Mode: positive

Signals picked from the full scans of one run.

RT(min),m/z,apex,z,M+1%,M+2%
4.24,111.023,3.5e1,-,-,-
4.24,102.097,2.2e1,-,-,-
4.24,112.019,1.4e1,-,-,-
4.25,115.970,1.1e1,-,-,-
4.25,114.975,8.1e0,-,-,-
4.28,599.183,4.1e1,-,-,-
4.29,596.404,4.0e1,-,-,-
4.30,633.116,3.0e1,-,-,-
4.30,610.147,6.1e0,-,-,-
4.33,128.956,4.2e1,-,-,-
4.34,186.958,2.2e1,-,-,-
4.34,201.009,1.6e1,-,-,-
4.34,142.969,1.5e1,-,-,-
4.34,100.511,7.1e0,-,-,-
4.35,111.526,5.1e0,-,-,-
4.36,110.023,1.4e1,-,-,-
4.38,105.037,3.6e1,-,-,-
4.38,155.006,3.4e1,-,-,-
4.38,355.088,9.1e0,-,-,-
4.39,761.451,2.3e1,-,-,-
4.39,766.257,7.9e0,-,-,-
4.40,593.146,2.0e1,-,-,-
4.41,842.147,2.6e1,-,-,-
4.41,316.236,1.4e1,-,-,-
4.42,840.138,3.5e1,-,-,-
4.42,1465.292,3.1e1,-,-,-
4.42,1302.271,3.0e1,-,-,-
4.42,421.566,8.1e0,-,-,-
4.47,579.179,4.0e1,-,-,-
4.47,128.954,3.6e1,-,-,-
4.47,110.021,1.4e1,-,-,-
4.47,111.990,9.1e0,-,-,-
4.47,158.005,8.1e0,-,-,-
4.47,114.979,7.1e0,-,-,-
4.49,182.990,1.7e1,-,-,-
4.50,611.174,3.1e1,-,-,-
4.50,102.095,2.9e1,-,-,-
4.50,339.078,1.3e1,-,-,-
4.50,184.986,7.1e0,-,-,-
4.52,801.219,3.6e1,-,-,-
4.52,682.132,2.7e1,-,-,-
4.52,185.994,1.9e1,-,-,-
4.52,565.159,3.0e1,-,-,-
4.52,112.020,2.1e1,-,-,-
4.52,515.234,1.3e1,-,-,-
4.53,593.155,2.3e1,-,-,-
4.54,186.962,3.2e1,-,-,-
4.57,145.934,1.2e1,-,-,-
4.58,169.984,1.1e1,-,-,-
4.59,155.004,3.6e1,-,-,-
4.59,577.166,2.7e1,-,-,-
4.60,115.966,1.2e1,-,-,-
4.60,772.367,7.1e0,-,-,-
4.61,130.970,3.5e1,-,-,-
4.62,581.155,3.6e1,-,-,-
4.63,581.164,3.9e1,-,-,-
4.63,623.139,8.1e0,-,-,-
4.63,117.972,5.1e0,-,-,-
4.63,437.997,2.5e1,-,-,-
4.65,594.168,2.2e1,-,-,-
4.65,369.125,1.0e1,-,-,-
4.66,137.066,3.1e1,-,-,-
4.66,359.148,2.2e1,-,-,-
4.68,609.184,2.7e1,-,-,-
4.69,360.163,4.0e1,-,-,-
4.69,578.161,1.2e1,-,-,-
4.70,112.972,6.1e0,-,-,-
4.70,755.271,5.1e0,-,-,-
4.71,111.022,4.3e1,-,-,-
4.74,155.004,3.3e1,-,-,-
4.74,596.168,1.9e1,-,-,-
4.74,657.187,5.1e0,-,-,-
4.76,480.132,3.0e1,-,-,-
4.76,344.259,1.6e1,-,-,-
4.77,169.977,1.0e1,-,-,-
4.78,128.960,3.7e1,-,-,-
4.78,115.968,1.4e1,-,-,-
4.79,577.165,3.7e1,-,-,-
4.79,158.006,1.2e1,-,-,-
4.79,343.128,1.0e1,-,-,-
4.79,186.961,2.3e1,-,-,-
4.79,142.967,1.2e1,-,-,-
4.80,128.956,4.7e1,-,-,-
4.80,596.185,2.2e1,-,-,-
4.81,182.990,2.1e1,-,-,-
4.81,111.987,1.9e1,-,-,-
4.81,117.960,6.1e0,-,-,-
4.82,102.096,2.6e1,-,-,-
4.82,112.019,1.5e1,-,-,-
4.83,652.419,1.1e1,-,-,-
4.83,102.016,5.1e0,-,-,-
4.85,855.147,4.5e1,-,-,-
4.85,155.007,3.0e1,-,-,-
4.85,433.118,9.4e0,-,-,-
4.85,107.072,6.1e0,-,-,-
4.86,1594.329,3.0e1,-,-,-
4.86,782.667,2.1e1,-,-,-
4.86,814.188,9.1e0,-,-,-
4.87,793.200,3.4e1,-,-,-
4.87,783.658,2.1e1,2,71,-
4.87,776.516,1.5e1,-,-,-
4.87,1233.345,1.4e1,-,-,-
4.87,111.989,1.1e1,-,-,-
4.88,413.073,3.0e1,-,-,-
4.88,649.092,2.9e1,-,-,-
4.88,797.664,2.8e1,2,114,-
4.89,826.131,4.2e1,-,-,-
4.89,648.084,3.5e1,-,-,-
4.89,827.151,2.9e1,-,-,-
4.90,810.172,1.4e1,-,-,-
4.90,115.968,9.1e0,-,-,-
4.90,385.136,4.2e1,1,37,-
4.90,130.971,3.7e1,-,-,-
4.90,657.211,2.6e1,-,-,-
4.90,186.965,2.1e1,-,-,-
4.90,578.164,1.4e1,-,-,-
4.92,596.169,1.5e1,-,-,-
4.93,114.971,8.1e0,-,-,-
4.94,111.020,3.7e1,-,-,-
4.94,112.960,1.0e1,-,-,-
4.96,581.163,2.7e1,-,-,-
4.96,273.179,1.9e1,-,-,-
4.96,112.966,1.0e1,-,-,-
4.96,143.966,7.1e0,-,-,-
4.96,102.093,2.7e1,-,-,-
4.96,580.187,2.2e1,-,-,-
4.97,155.007,4.2e1,-,-,-
4.98,348.080,1.7e1,-,-,-
4.98,596.202,1.4e1,-,-,-
4.98,100.510,1.4e1,-,-,-
5.01,159.971,1.1e1,-,-,-
5.01,172.001,7.1e0,-,-,-
5.02,594.266,2.7e1,-,-,-
5.02,189.093,1.8e1,-,-,-
5.02,139.999,1.0e1,-,-,-
5.02,102.033,6.1e0,-,-,-
5.03,738.120,3.3e1,-,-,-
5.03,182.988,2.6e1,-,-,-
5.03,371.213,2.2e1,-,-,-
5.03,702.181,6.1e0,-,-,-
5.06,655.194,3.3e1,-,-,-
5.06,540.242,5.1e0,-,-,-
5.07,596.181,9.3e0,-,-,-
5.07,656.220,1.3e1,-,-,-
5.07,115.970,1.3e1,-,-,-
5.08,509.137,3.8e1,-,-,-
5.09,111.984,1.7e1,-,-,-
5.09,111.519,5.8e0,-,-,-
5.10,110.020,1.6e1,-,-,-
5.10,182.201,7.1e0,-,-,-
5.11,139.965,8.1e0,-,-,-
5.12,115.967,1.7e1,-,-,-
5.12,185.986,1.4e1,-,-,-
5.12,442.235,1.2e1,-,-,-
5.12,158.007,1.2e1,-,-,-
5.12,102.095,2.4e1,-,-,-
5.12,112.019,2.3e1,-,-,-
5.12,185.989,1.8e1,-,-,-
5.12,149.960,6.1e0,-,-,-
5.13,787.224,3.9e1,-,-,-
5.14,182.987,2.2e1,-,-,-
5.15,802.242,3.5e1,-,-,-
5.15,155.011,3.3e1,-,-,-
5.15,147.044,9.3e0,-,-,-
5.16,838.736,1.2e1,-,-,-
5.17,594.257,2.0e1,-,-,-
5.18,128.956,4.5e1,-,-,-
5.18,800.195,3.7e1,-,-,-
5.18,588.327,2.7e1,-,-,-
5.18,143.965,8.1e0,-,-,-
5.19,201.013,2.7e1,-,-,-
5.19,110.020,1.5e1,-,-,-
5.20,601.180,1.9e1,-,-,-
5.22,115.969,1.5e1,-,-,-
5.22,735.185,7.1e0,-,-,-
5.23,130.970,3.2e1,-,-,-
5.23,371.211,2.4e1,-,-,-
5.23,105.033,1.8e1,-,-,-
5.23,172.004,8.1e0,-,-,-
5.24,169.983,1.0e1,-,-,-
5.24,123.048,1.0e1,-,-,-
5.28,1351.327,1.6e1,-,-,-
5.28,169.987,1.3e1,-,-,-
5.28,158.000,1.0e1,-,-,-
5.28,163.041,8.4e0,-,-,-
5.28,241.892,6.1e0,-,-,-
5.29,355.093,1.1e1,-,-,-
5.29,652.116,8.1e0,-,-,-
5.29,522.251,1.4e1,-,-,-
5.29,498.164,1.1e1,-,-,-
5.30,589.103,2.2e1,-,-,-
5.30,143.960,9.1e0,-,-,-
5.31,546.059,1.3e1,-,-,-
5.32,999.248,3.2e1,-,-,-
5.32,771.228,1.8e1,-,-,-
5.34,845.220,3.3e1,1,55,-
5.34,801.219,1.0e1,-,-,-
5.34,516.158,7.1e0,-,-,-
5.34,351.082,2.8e1,-,-,-
5.34,111.992,2.1e1,-,-,-
